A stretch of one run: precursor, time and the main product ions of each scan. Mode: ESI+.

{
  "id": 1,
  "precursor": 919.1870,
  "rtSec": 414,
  "msms": {"163.0735": 5,"207.0639": 6,"443.0431": 6,"445.0578": 15,"487.0612": 10,"488.0562": 16,"489.0525": 100,"489.0797": 19,"490.0374": 7,"490.0516": 18,"490.0819": 7,"491.0781": 11,"901.1722": 26,"919.1824": 61}
}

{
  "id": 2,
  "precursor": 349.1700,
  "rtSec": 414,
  "msms": {"119.0456": 30,"123.0830": 20,"160.9945": 17,"165.1028": 19,"167.0765": 35,"188.9940": 17,"204.9819": 100,"207.1527": 17,"261.1859": 40,"265.1534": 28,"267.1205": 22,"267.2522": 17,"277.1473": 28,"331.2050": 25}
}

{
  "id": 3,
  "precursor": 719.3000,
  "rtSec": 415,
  "msms": {"289.1901": 100,"290.1922": 13,"453.1159": 22,"454.1170": 5,"661.2528": 7,"662.2659": 5,"719.3035": 82}
}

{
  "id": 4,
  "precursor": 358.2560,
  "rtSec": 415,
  "msms": {"95.0246": 4,"177.1035": 72,"194.1292": 17,"194.1407": 10,"276.2090": 100,"277.2200": 5}
}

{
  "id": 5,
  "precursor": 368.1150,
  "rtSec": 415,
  "msms": {"149.0236": 8,"181.0868": 6,"186.0552": 6,"204.9780": 6,"207.0647": 11,"227.0921": 5,"271.0835": 5,"281.1383": 17,"327.1430": 100,"328.1411": 6,"328.1551": 12}
}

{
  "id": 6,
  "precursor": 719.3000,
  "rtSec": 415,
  "msms": {"289.1901": 100,"290.1914": 8,"453.1153": 28,"661.2699": 6,"662.2691": 6,"719.3063": 54}
}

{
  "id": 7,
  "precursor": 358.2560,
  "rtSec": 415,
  "msms": {"152.0366": 9,"177.0903": 11,"177.1023": 51,"177.1111": 18,"194.1256": 14,"194.1335": 12,"204.9654": 7,"221.0703": 7,"237.1533": 9,"238.0884": 7,"245.1498": 7,"276.2061": 100,"276.2321": 19,"277.2047": 8}
}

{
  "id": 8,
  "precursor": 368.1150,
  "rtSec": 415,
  "msms": {"149.0234": 6,"207.0652": 11,"271.0781": 10,"281.1345": 10,"327.1421": 100,"328.1467": 10}
}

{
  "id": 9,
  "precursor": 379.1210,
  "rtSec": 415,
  "msms": {"120.9701": 5,"141.0927": 12,"146.9840": 100,"149.0240": 6,"178.9717": 79,"198.0455": 10,"203.0449": 21,"221.0566": 31,"261.0581": 5,"279.0637": 92,"280.0654": 12,"321.1459": 72,"322.1528": 5,"361.2127": 5}
}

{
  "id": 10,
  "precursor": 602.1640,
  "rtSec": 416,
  "msms": {"149.0241": 42,"207.0665": 100,"208.0676": 12,"247.0618": 12,"265.1077": 49,"275.0837": 37,"353.0010": 16,"355.0841": 25,"387.1173": 26,"411.0371": 22,"413.1220": 16,"469.0822": 70,"470.0926": 10,"509.1370": 30}
}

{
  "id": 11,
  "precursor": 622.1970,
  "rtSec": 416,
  "msms": {"157.0468": 9,"207.0639": 22,"207.0730": 17,"265.1090": 100,"266.1101": 7,"413.1221": 20,"414.1222": 6,"471.1658": 10,"541.1688": 10,"542.1804": 5,"587.1609": 10,"587.1863": 25,"588.1757": 5,"588.1884": 10}
}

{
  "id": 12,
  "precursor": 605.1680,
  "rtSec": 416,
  "msms": {"149.0206": 12,"207.0680": 54,"265.1081": 100,"266.1064": 5,"266.1169": 16,"327.1419": 8,"355.0843": 11,"390.1483": 7,"413.1232": 41,"413.1479": 5,"414.1281": 6,"471.1636": 6,"541.1737": 9,"587.1830": 5}
}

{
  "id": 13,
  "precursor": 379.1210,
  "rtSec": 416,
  "msms": {"141.0869": 6,"141.0961": 13,"146.9828": 100,"149.0299": 5,"160.9604": 5,"178.9719": 76,"203.0378": 5,"203.0478": 6,"221.0549": 31,"257.0353": 8,"279.0633": 94,"280.0668": 14,"297.1345": 5,"321.1476": 97}
}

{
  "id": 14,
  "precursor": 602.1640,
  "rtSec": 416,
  "msms": {"149.0224": 28,"149.0327": 13,"207.0661": 100,"265.1094": 39,"275.0871": 19,"297.0447": 10,"355.0845": 13,"387.1137": 10,"411.0406": 30,"413.1257": 14,"469.0840": 58,"470.0902": 14,"509.1299": 14,"509.1485": 13}
}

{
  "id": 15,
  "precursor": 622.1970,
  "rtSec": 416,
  "msms": {"149.0247": 11,"157.0549": 18,"207.0643": 32,"207.0747": 10,"208.0674": 8,"265.1082": 100,"266.1168": 10,"381.1356": 8,"413.1217": 42,"414.1345": 14,"471.1677": 10,"541.1744": 12,"587.1758": 16,"587.2026": 8}
}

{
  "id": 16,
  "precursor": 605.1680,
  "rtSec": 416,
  "msms": {"176.0256": 7,"207.0668": 46,"208.0657": 8,"265.1099": 100,"266.1025": 10,"266.1158": 10,"327.1418": 7,"355.0877": 17,"413.1241": 46,"414.1271": 8,"414.1422": 6,"453.1561": 10,"541.1728": 13,"605.1741": 11}
}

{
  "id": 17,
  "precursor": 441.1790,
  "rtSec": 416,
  "msms": {"130.9686": 11,"149.0247": 100,"204.9821": 8,"207.0674": 27,"207.0777": 6,"234.1639": 7,"245.0491": 6,"337.0198": 77,"338.0183": 17,"369.1882": 27,"395.0661": 42,"397.0603": 8,"397.1837": 6,"405.2323": 6}
}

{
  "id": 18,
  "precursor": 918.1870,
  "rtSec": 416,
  "msms": {"413.1230": 23,"414.1376": 11,"443.0655": 9,"445.0682": 12,"487.0565": 64,"487.2515": 10,"488.0641": 60,"489.0471": 100,"842.1393": 9,"900.1642": 34,"900.1938": 13,"901.1651": 47,"901.1971": 23,"918.1771": 76}
}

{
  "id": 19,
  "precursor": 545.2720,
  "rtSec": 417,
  "msms": {"149.0217": 18,"207.0707": 39,"213.0834": 21,"251.1023": 22,"265.1051": 18,"302.1450": 16,"402.2453": 57,"430.2353": 19,"448.2415": 100,"448.2650": 27,"449.2359": 20,"449.2515": 28,"468.8207": 27,"517.2704": 21}
}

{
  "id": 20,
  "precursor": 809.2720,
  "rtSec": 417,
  "msms": {"379.1505": 100,"380.1513": 8,"380.1699": 6,"453.1184": 10}
}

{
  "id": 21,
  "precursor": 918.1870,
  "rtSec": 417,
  "msms": {"413.1231": 27,"430.0176": 14,"431.0167": 11,"487.0556": 69,"487.0771": 15,"488.0594": 92,"489.0509": 100,"489.0683": 30,"695.1096": 14,"882.1731": 18,"900.1627": 56,"900.1956": 29,"901.1780": 51,"918.1881": 99}
}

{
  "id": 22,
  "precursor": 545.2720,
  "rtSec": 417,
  "msms": {"131.0947": 22,"133.0901": 29,"149.0251": 24,"191.0548": 32,"207.0707": 33,"237.0758": 21,"265.1073": 21,"334.1756": 50,"351.1925": 22,"402.2473": 28,"448.2468": 100,"449.2498": 21,"527.2828": 55,"536.8216": 21}
}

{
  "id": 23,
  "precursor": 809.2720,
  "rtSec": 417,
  "msms": {"122.9345": 13,"279.0597": 9,"379.1474": 100,"379.1625": 29,"379.2009": 12,"539.3065": 9,"569.1363": 13,"593.0655": 10,"660.3389": 9,"693.1630": 76,"768.8886": 9,"774.2217": 15,"787.7213": 30,"809.2631": 41}
}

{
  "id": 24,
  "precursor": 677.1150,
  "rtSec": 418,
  "msms": {"237.0687": 35,"267.0686": 42,"335.0691": 35,"335.2214": 43,"365.1741": 100,"400.1822": 39,"404.1530": 51,"427.0118": 34,"443.7476": 45,"453.1055": 60,"453.1248": 41,"454.1142": 46,"493.2790": 38,"620.3558": 35}
}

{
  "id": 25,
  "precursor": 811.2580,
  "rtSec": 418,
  "msms": {"352.9932": 2,"353.0112": 3,"365.1637": 4,"411.0391": 4,"469.0786": 8,"469.1184": 2,"575.0685": 7,"593.0693": 3,"635.1167": 5,"641.6861": 3,"693.1630": 48,"694.1656": 22,"753.2138": 4,"811.2635": 100}
}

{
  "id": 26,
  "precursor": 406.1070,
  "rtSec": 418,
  "msms": {"146.9833": 36,"149.0214": 36,"162.9447": 13,"162.9543": 12,"207.0687": 13,"237.0231": 29,"247.0677": 13,"247.0795": 12,"265.0826": 62,"310.9634": 12,"352.9998": 12,"365.1686": 100,"365.1876": 31,"366.1747": 22}
}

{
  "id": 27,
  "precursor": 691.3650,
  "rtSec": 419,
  "msms": {"231.1010": 11,"349.1979": 100,"350.2014": 11,"691.3740": 8}
}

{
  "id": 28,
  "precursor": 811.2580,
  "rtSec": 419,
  "msms": {"365.1758": 10,"366.1828": 3,"433.2119": 3,"469.0857": 12,"470.1007": 8,"575.0582": 7,"593.0753": 6,"648.2487": 3,"693.1664": 63,"694.1577": 10,"694.1827": 5,"724.4088": 7,"793.2564": 4,"811.2601": 100}
}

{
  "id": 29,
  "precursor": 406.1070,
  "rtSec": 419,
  "msms": {"146.9859": 25,"149.0241": 12,"162.9456": 11,"200.1272": 14,"203.0484": 11,"247.0732": 15,"265.0749": 19,"265.0892": 19,"265.1000": 22,"298.2524": 12,"348.1816": 12,"349.2081": 18,"365.1709": 100,"366.1738": 18}
}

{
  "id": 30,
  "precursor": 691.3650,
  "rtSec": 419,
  "msms": {"231.0940": 8,"231.1055": 5,"337.1952": 5,"348.2013": 6,"349.1977": 100,"350.1935": 9,"350.2057": 5,"587.2321": 4}
}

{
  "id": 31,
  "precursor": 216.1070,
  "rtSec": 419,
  "msms": {"116.0489": 48,"117.0579": 4,"117.0720": 4,"134.0611": 100,"134.0710": 22,"135.0677": 6,"145.1016": 4,"146.0834": 5,"202.0795": 17}
}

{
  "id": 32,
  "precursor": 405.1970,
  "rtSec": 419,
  "msms": {"133.1032": 18,"149.0241": 17,"170.2003": 22,"180.0764": 25,"192.0083": 21,"235.1064": 18,"267.1304": 30,"317.2098": 100,"318.2206": 27,"323.1647": 20,"364.1799": 25,"365.1884": 21,"387.2102": 21,"387.2202": 57}
}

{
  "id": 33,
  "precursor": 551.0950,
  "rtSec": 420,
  "msms": {"149.0232": 6,"171.0057": 4,"207.0660": 27,"208.0796": 6,"229.0485": 100,"230.0465": 7}
}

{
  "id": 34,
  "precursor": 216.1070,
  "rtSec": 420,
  "msms": {"91.0529": 14,"91.0584": 13,"116.0428": 9,"116.0533": 52,"118.0779": 6,"134.0635": 100,"147.0880": 6,"189.1304": 4,"202.0751": 18,"202.0867": 31}
}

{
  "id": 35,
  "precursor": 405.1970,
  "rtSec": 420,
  "msms": {"123.1236": 24,"126.1323": 25,"146.9922": 27,"204.9857": 36,"223.0846": 21,"261.1439": 26,"282.1565": 28,"317.2089": 100,"317.2227": 24,"327.1988": 20,"329.1782": 29,"359.2154": 35,"387.2211": 55,"388.2330": 58}
}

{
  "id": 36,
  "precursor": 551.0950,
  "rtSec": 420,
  "msms": {"133.0892": 5,"149.0281": 9,"150.0291": 5,"171.0017": 6,"207.0653": 42,"215.0683": 6,"225.1256": 6,"229.0417": 36,"229.0522": 100,"352.9929": 6,"469.0750": 12,"469.1008": 5,"511.2849": 5,"514.3029": 5}
}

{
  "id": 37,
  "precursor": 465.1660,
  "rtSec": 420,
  "msms": {"149.0254": 42,"199.1591": 42,"237.0621": 48,"265.1093": 52,"279.1550": 36,"303.1565": 44,"306.1659": 67,"316.1650": 40,"375.9753": 50,"377.2355": 82,"384.2144": 86,"405.2339": 37,"407.1490": 100,"447.2661": 62}
}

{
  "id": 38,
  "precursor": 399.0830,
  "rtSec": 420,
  "msms": {"149.0175": 8,"149.0256": 18,"149.0348": 6,"175.0455": 8,"183.0792": 10,"189.0570": 14,"193.0518": 43,"254.0805": 36,"254.0931": 11,"279.0887": 5,"291.2075": 5,"297.0399": 36,"341.0691": 100,"342.0708": 9}
}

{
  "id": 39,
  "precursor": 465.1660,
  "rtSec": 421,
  "msms": {"137.0597": 36,"239.0579": 38,"239.1441": 64,"265.1043": 40,"281.1352": 35,"291.1432": 42,"340.1906": 57,"362.1649": 38,"375.2225": 42,"383.1279": 31,"384.2039": 33,"407.1427": 100,"437.2285": 46,"447.2369": 78}
}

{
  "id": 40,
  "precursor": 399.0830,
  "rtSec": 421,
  "msms": {"149.0246": 33,"150.0197": 5,"189.0569": 8,"193.0485": 29,"200.0698": 7,"203.1172": 7,"233.0929": 7,"242.0607": 5,"254.0791": 26,"297.0417": 30,"298.0526": 7,"341.0669": 100,"341.0913": 9,"342.0666": 10}
}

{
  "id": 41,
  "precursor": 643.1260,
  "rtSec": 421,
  "msms": {"103.0815": 8,"134.0948": 9,"140.1447": 7,"223.1240": 8,"267.1304": 7,"361.1308": 7,"411.0349": 7,"411.0469": 9,"428.2445": 9,"469.0836": 100,"470.0782": 13,"479.1628": 7,"546.2404": 9,"567.0785": 7}
}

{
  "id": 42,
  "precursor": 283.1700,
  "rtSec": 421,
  "msms": {"91.0570": 11,"111.0854": 5,"119.0459": 100,"121.1066": 5,"136.1302": 5,"145.0646": 6,"145.0732": 15,"149.0273": 6,"157.0953": 7,"183.1151": 13,"201.1224": 12,"201.1330": 8,"202.0884": 7,"204.1005": 5}
}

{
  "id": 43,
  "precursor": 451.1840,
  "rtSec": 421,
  "msms": {"115.0760": 7,"146.9875": 8,"157.0918": 5,"219.0371": 7,"219.0449": 7,"237.0435": 4,"237.0554": 10,"337.1400": 100,"338.1458": 7,"338.1598": 4}
}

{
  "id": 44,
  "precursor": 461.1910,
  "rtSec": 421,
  "msms": {"98.0223": 42,"107.0507": 34,"149.0225": 53,"171.1029": 44,"207.0685": 73,"247.0935": 63,"258.1250": 41,"265.1080": 100,"266.1230": 60,"363.1310": 33,"373.2439": 46,"403.2237": 32,"443.1869": 78,"443.2414": 33}
}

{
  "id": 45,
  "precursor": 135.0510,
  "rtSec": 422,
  "msms": {"65.0355": 11,"65.0404": 9,"77.0413": 44,"79.0532": 15,"79.0590": 14,"80.0563": 4,"91.0552": 100,"93.0689": 5,"102.0452": 9,"105.0751": 6,"115.0534": 24,"115.0615": 28,"116.0558": 5,"116.0617": 18}
}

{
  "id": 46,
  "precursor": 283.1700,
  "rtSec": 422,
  "msms": {"83.0867": 11,"113.0289": 6,"119.0453": 100,"145.0638": 5,"156.1028": 11,"201.1235": 10,"225.0639": 5}
}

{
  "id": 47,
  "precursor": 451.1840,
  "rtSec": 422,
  "msms": {"115.0790": 4,"117.0947": 7,"219.0422": 8,"237.0584": 6,"337.1403": 100,"338.1440": 10}
}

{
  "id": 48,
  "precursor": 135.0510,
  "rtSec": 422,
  "msms": {"65.0413": 14,"77.0397": 28,"91.0548": 100,"92.0559": 4,"92.0647": 9,"92.0690": 10,"96.0665": 4,"105.0673": 6,"105.0756": 18,"115.0547": 51,"116.0629": 5,"120.0565": 6}
}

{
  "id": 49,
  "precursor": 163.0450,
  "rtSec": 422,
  "msms": {"65.0382": 14,"77.0399": 21,"79.0568": 5,"91.0529": 100,"91.0607": 42,"105.0682": 28,"106.0661": 7,"107.0873": 15,"115.0536": 7,"115.0603": 15,"117.0704": 13,"135.0760": 8,"147.0858": 5,"147.1012": 11}
}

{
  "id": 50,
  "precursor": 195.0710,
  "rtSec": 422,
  "msms": {"72.9390": 9,"79.0554": 21,"91.0543": 100,"93.0702": 10,"105.0661": 22,"105.0729": 21,"107.0499": 11,"107.0867": 42,"115.0552": 91,"117.0697": 71,"117.0774": 39,"135.0816": 83,"136.0855": 14,"151.0584": 11}
}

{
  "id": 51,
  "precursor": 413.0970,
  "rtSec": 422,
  "msms": {"121.0331": 5,"149.0242": 67,"189.0555": 41,"207.0649": 20,"207.0723": 9,"297.0401": 100,"298.0456": 12,"355.0821": 25}
}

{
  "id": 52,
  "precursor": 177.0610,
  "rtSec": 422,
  "msms": {"91.0555": 29,"115.0551": 100,"116.0597": 8,"116.0680": 5,"117.0709": 47,"117.0833": 7}
}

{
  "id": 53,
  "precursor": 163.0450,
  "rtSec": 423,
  "msms": {"65.0373": 13,"65.0422": 24,"77.0402": 29,"79.0552": 32,"91.0545": 100,"95.0927": 7,"103.0530": 9,"105.0647": 9,"105.0709": 14,"113.0393": 10,"115.0491": 12,"115.0602": 11,"135.0786": 15,"135.0875": 14}
}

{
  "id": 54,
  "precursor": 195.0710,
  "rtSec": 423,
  "msms": {"79.0577": 20,"91.0541": 72,"93.0695": 12,"94.0474": 8,"105.0733": 16,"107.0482": 8,"107.0852": 12,"115.0558": 100,"116.0592": 26,"117.0709": 78,"135.0834": 76,"149.0449": 8,"165.0703": 10,"179.0632": 14}
}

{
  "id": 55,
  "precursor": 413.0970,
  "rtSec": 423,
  "msms": {"112.1210": 4,"149.0239": 74,"189.0549": 33,"189.0643": 9,"207.0680": 18,"208.0707": 4,"281.0549": 5,"297.0417": 100,"298.0406": 9,"355.0756": 12,"355.0863": 24}
}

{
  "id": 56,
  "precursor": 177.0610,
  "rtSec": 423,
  "msms": {"91.0537": 28,"91.0600": 7,"115.0536": 100,"116.0561": 11,"116.0677": 8,"117.0671": 33,"117.0752": 36,"118.0732": 5,"121.0713": 5}
}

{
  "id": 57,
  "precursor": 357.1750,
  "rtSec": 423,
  "msms": {"106.0386": 37,"112.0543": 61,"113.0653": 55,"114.1028": 43,"163.0506": 60,"170.9883": 38,"185.0037": 41,"194.1299": 44,"224.1602": 47,"261.1628": 51,"267.1046": 37,"276.2146": 100,"314.2173": 40,"316.1915": 53}
}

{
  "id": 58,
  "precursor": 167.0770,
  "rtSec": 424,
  "msms": {"78.0529": 13,"79.0569": 19,"84.9586": 100,"84.9661": 52,"85.9655": 11,"91.0496": 27,"91.0577": 29,"93.0787": 19,"106.0675": 7,"109.0668": 10,"121.0752": 7,"127.0519": 42,"139.0547": 7,"167.0776": 10}
}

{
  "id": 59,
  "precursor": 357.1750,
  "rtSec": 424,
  "msms": {"105.0343": 27,"123.1193": 33,"139.1187": 33,"194.1293": 39,"224.1806": 39,"230.0790": 28,"239.0565": 27,"308.1631": 38,"311.1797": 27,"313.2218": 100,"314.2415": 27,"322.1805": 37,"339.1600": 36,"340.2032": 34}
}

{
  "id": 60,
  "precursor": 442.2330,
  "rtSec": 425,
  "msms": {"149.0229": 12,"163.0831": 10,"171.0447": 7,"240.2339": 100,"241.2330": 15,"241.2433": 8,"285.2859": 12,"285.2991": 9,"360.0214": 16,"362.0066": 9,"388.2748": 7,"401.1634": 7,"413.0758": 7,"442.2346": 19}
}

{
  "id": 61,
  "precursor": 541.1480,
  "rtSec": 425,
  "msms": {"207.0630": 8,"265.1087": 100,"266.1136": 7,"295.1173": 13,"317.1022": 6}
}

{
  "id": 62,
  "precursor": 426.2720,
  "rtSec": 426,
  "msms": {"112.1134": 100,"113.1170": 7,"113.1225": 6,"240.2319": 5,"240.2401": 4,"241.2330": 8,"241.2480": 4}
}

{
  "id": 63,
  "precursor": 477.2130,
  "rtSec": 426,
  "msms": {"99.0446": 18,"267.0590": 32,"277.0420": 27,"277.0543": 20,"290.0704": 18,"295.0507": 49,"295.0610": 100,"305.9497": 18,"331.1329": 26,"332.1326": 17,"350.1398": 26,"377.1498": 41,"378.1424": 19,"477.2114": 62}
}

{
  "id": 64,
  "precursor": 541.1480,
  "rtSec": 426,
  "msms": {"207.0703": 10,"265.1089": 100,"266.1117": 9,"295.1151": 8,"483.1301": 5}
}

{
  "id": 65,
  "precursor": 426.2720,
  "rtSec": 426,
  "msms": {"112.1130": 100,"315.2004": 7,"381.2474": 5,"387.1583": 4}
}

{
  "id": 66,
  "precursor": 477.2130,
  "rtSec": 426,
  "msms": {"150.0537": 22,"250.0302": 23,"275.1695": 48,"295.0522": 30,"295.0680": 30,"359.1224": 25,"377.1361": 32,"378.1338": 40,"389.1037": 29,"389.2421": 41,"414.2834": 22,"437.1957": 29,"459.8290": 23,"477.2072": 100}
}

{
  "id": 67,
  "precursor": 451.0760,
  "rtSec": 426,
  "msms": {"149.0233": 60,"170.9989": 12,"171.0068": 21,"180.0509": 7,"207.0678": 51,"209.0839": 9,"229.0493": 100,"230.0490": 7,"263.0917": 16,"320.2281": 7,"359.2256": 7,"394.1416": 7,"407.1874": 9,"433.3107": 9}
}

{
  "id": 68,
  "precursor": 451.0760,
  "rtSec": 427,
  "msms": {"149.0219": 40,"149.0302": 27,"171.0062": 53,"205.0504": 14,"207.0643": 57,"207.0763": 42,"208.0756": 7,"229.0475": 100,"230.0520": 13,"263.0935": 27,"336.6742": 11,"390.2433": 11,"394.1570": 8,"415.1604": 7}
}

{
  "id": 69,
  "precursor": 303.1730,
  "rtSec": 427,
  "msms": {"91.0530": 16,"91.0603": 16,"112.1098": 26,"113.0606": 21,"132.0769": 15,"135.0796": 34,"135.0916": 33,"150.0973": 15,"163.0730": 21,"221.0969": 20,"222.1236": 22,"227.1276": 17,"260.1087": 100,"260.1226": 24}
}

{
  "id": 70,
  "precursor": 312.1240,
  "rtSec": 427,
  "msms": {"130.0506": 54,"181.0698": 58,"184.0742": 65,"190.0097": 100,"202.1651": 61,"222.0915": 44,"230.1881": 46,"237.1207": 48,"253.0488": 45,"267.1556": 58,"271.0483": 44,"294.2405": 46,"295.0920": 73,"297.1951": 70}
}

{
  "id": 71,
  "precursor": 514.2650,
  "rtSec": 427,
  "msms": {"208.0726": 41,"225.1353": 53,"266.1201": 34,"331.1394": 40,"343.2393": 30,"375.1344": 42,"385.2376": 93,"387.2198": 87,"388.2146": 100,"399.2277": 33,"450.1920": 44,"472.5609": 33,"473.0827": 29,"474.0856": 60}
}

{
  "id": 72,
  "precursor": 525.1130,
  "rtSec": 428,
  "msms": {"158.0917": 15,"171.0090": 13,"207.0621": 23,"207.0759": 27,"229.0496": 100,"308.2598": 12,"326.1417": 13,"367.8705": 12,"389.2538": 13,"395.0815": 26,"435.1115": 16,"441.2163": 12,"445.2246": 13,"507.2278": 15}
}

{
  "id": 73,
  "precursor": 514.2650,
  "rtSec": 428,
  "msms": {"189.0540": 29,"189.1218": 100,"199.1344": 33,"233.0586": 44,"238.1114": 29,"239.1112": 28,"247.1042": 27,"341.1117": 31,"379.1304": 30,"385.0974": 28,"385.1532": 39,"438.3233": 28,"453.2386": 39,"474.0805": 30}
}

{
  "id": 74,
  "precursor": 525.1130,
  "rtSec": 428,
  "msms": {"100.0459": 17,"133.0851": 16,"149.0204": 9,"207.0686": 33,"215.0953": 14,"229.0495": 100,"229.1259": 12,"247.0622": 10,"247.0734": 22,"265.1049": 15,"304.1902": 16,"359.2047": 10,"439.1100": 11,"465.2970": 12}
}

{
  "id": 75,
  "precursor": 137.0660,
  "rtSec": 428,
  "msms": {"67.0556": 29,"77.0375": 35,"77.0429": 37,"79.0570": 70,"79.0620": 19,"80.0663": 22,"81.0714": 39,"91.0511": 17,"91.0577": 33,"107.0496": 100,"107.0592": 18,"121.0680": 25,"122.0718": 37,"122.0803": 15}
}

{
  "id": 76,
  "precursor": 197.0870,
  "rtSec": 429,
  "msms": {"91.0559": 100,"95.0858": 14,"108.0555": 18,"109.0668": 29,"109.1025": 40,"115.0554": 20,"117.0651": 19,"117.0749": 31,"119.0840": 22,"119.0900": 71,"123.0828": 21,"125.0471": 12,"137.0969": 82,"138.1062": 12}
}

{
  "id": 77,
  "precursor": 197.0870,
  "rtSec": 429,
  "msms": {"67.0576": 21,"91.0546": 66,"91.0596": 24,"92.0603": 19,"95.0866": 17,"108.0628": 21,"109.0688": 20,"109.1044": 27,"115.0592": 14,"117.0686": 36,"119.0866": 78,"123.0847": 21,"137.0964": 100,"137.1031": 40}
}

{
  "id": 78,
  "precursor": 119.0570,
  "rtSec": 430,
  "msms": {"65.0426": 8,"77.0390": 22,"78.0450": 18,"79.0526": 12,"91.0576": 100,"102.0456": 8,"103.0516": 12,"103.0572": 40,"103.0633": 20,"104.0594": 15,"104.0658": 13,"115.0592": 19,"116.0651": 6,"117.0706": 29}
}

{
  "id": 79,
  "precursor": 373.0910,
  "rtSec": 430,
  "msms": {"114.0982": 35,"167.0453": 64,"171.0466": 59,"185.0154": 96,"195.0523": 35,"197.0624": 81,"205.0872": 36,"227.1158": 59,"227.1239": 41,"237.0603": 41,"237.0790": 100,"271.1773": 63,"356.1531": 44,"356.1999": 40}
}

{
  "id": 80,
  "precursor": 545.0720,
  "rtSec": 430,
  "msms": {"101.0736": 24,"149.0218": 25,"193.0500": 100,"197.0418": 49,"201.1194": 25,"207.0701": 26,"237.0722": 35,"237.0813": 52,"396.2191": 23,"405.1943": 22,"413.1356": 22,"425.0769": 28,"510.2711": 36,"516.2632": 26}
}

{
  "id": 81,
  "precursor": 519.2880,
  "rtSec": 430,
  "msms": {"122.0426": 58,"129.0976": 70,"157.0585": 77,"265.1077": 100,"275.1710": 48,"287.1601": 54,"290.0924": 52,"307.1503": 59,"370.1251": 49,"376.2021": 63,"389.0967": 76,"413.1200": 53,"440.1918": 54,"473.2701": 56}
}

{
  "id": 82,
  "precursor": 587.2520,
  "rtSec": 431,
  "msms": {"101.0657": 29,"149.0239": 27,"157.0502": 54,"189.0597": 29,"197.1203": 32,"207.0651": 90,"213.0712": 32,"311.1561": 26,"379.3571": 37,"389.1728": 25,"412.1465": 23,"413.1251": 100,"489.0779": 27,"505.0846": 24}
}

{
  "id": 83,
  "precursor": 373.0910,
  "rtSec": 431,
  "msms": {"183.0875": 31,"185.0244": 30,"190.1358": 29,"195.0288": 42,"195.0391": 33,"197.0507": 67,"213.0453": 29,"246.1206": 37,"272.0598": 47,"281.0698": 34,"313.1050": 100,"333.1407": 58,"338.3025": 45,"355.1856": 42}
}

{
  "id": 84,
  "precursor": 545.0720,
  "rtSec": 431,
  "msms": {"81.0704": 31,"119.0888": 37,"169.1197": 43,"193.0566": 100,"233.0495": 38,"240.0786": 40,"261.0359": 43,"277.0687": 45,"407.3666": 41,"417.0819": 37,"488.2787": 52,"511.2717": 37,"516.7739": 44,"535.8076": 47}
}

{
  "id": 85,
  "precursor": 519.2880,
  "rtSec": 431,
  "msms": {"113.0402": 58,"149.0262": 76,"156.0315": 48,"159.0970": 89,"207.0700": 100,"231.0993": 54,"286.1752": 38,"412.7964": 39,"461.1589": 49,"461.2229": 36,"461.2650": 56,"501.2396": 48,"501.2736": 68,"502.2625": 60}
}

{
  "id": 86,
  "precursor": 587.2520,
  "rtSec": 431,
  "msms": {"149.0173": 13,"149.0278": 32,"149.0363": 22,"207.0664": 100,"247.0980": 15,"265.1066": 17,"275.1639": 20,"355.0835": 33,"375.2018": 14,"413.1194": 46,"413.1451": 17,"414.1305": 17,"538.8141": 15,"587.2512": 63}
}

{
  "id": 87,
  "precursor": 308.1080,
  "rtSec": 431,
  "msms": {"109.1019": 23,"119.0856": 14,"137.0969": 26,"137.1024": 15,"148.0464": 100,"148.0546": 20,"164.0587": 71,"164.0718": 21,"169.1232": 22,"171.0333": 25,"195.0344": 29,"197.0536": 18,"227.0638": 15,"295.0848": 17}
}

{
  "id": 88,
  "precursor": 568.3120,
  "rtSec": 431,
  "msms": {"99.0425": 97,"133.0829": 54,"133.0902": 25,"133.0966": 22,"149.0296": 17,"207.0672": 67,"231.1217": 17,"265.1115": 100,"303.1845": 58,"345.1361": 18,"401.2158": 43,"401.2381": 20,"402.2130": 17,"568.3088": 52}
}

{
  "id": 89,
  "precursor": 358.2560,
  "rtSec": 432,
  "msms": {"169.1043": 5,"194.1232": 6,"194.1372": 17,"276.2088": 100,"277.2148": 12,"277.2236": 5,"326.1229": 5,"327.1202": 5}
}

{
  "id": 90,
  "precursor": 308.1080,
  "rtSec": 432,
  "msms": {"109.1052": 19,"115.0760": 30,"118.0351": 15,"137.0996": 28,"147.0900": 12,"148.0463": 13,"149.0605": 13,"164.0585": 100,"171.0322": 37,"195.0280": 14,"195.0366": 18,"197.0602": 12,"227.0605": 17,"257.1091": 11}
}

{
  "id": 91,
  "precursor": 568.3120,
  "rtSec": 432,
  "msms": {"99.0445": 100,"133.0838": 18,"133.0892": 20,"207.0659": 15,"207.0786": 13,"265.1063": 17,"265.1174": 17,"303.1714": 16,"303.1898": 17,"345.1225": 11,"401.2256": 25,"511.1532": 20,"519.7292": 24,"539.2898": 23}
}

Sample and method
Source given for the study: cover crops
Preparation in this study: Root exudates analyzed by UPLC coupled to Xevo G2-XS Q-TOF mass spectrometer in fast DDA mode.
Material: root exudate
Data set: CoverCrop RootExudates LCMS/MS DDA
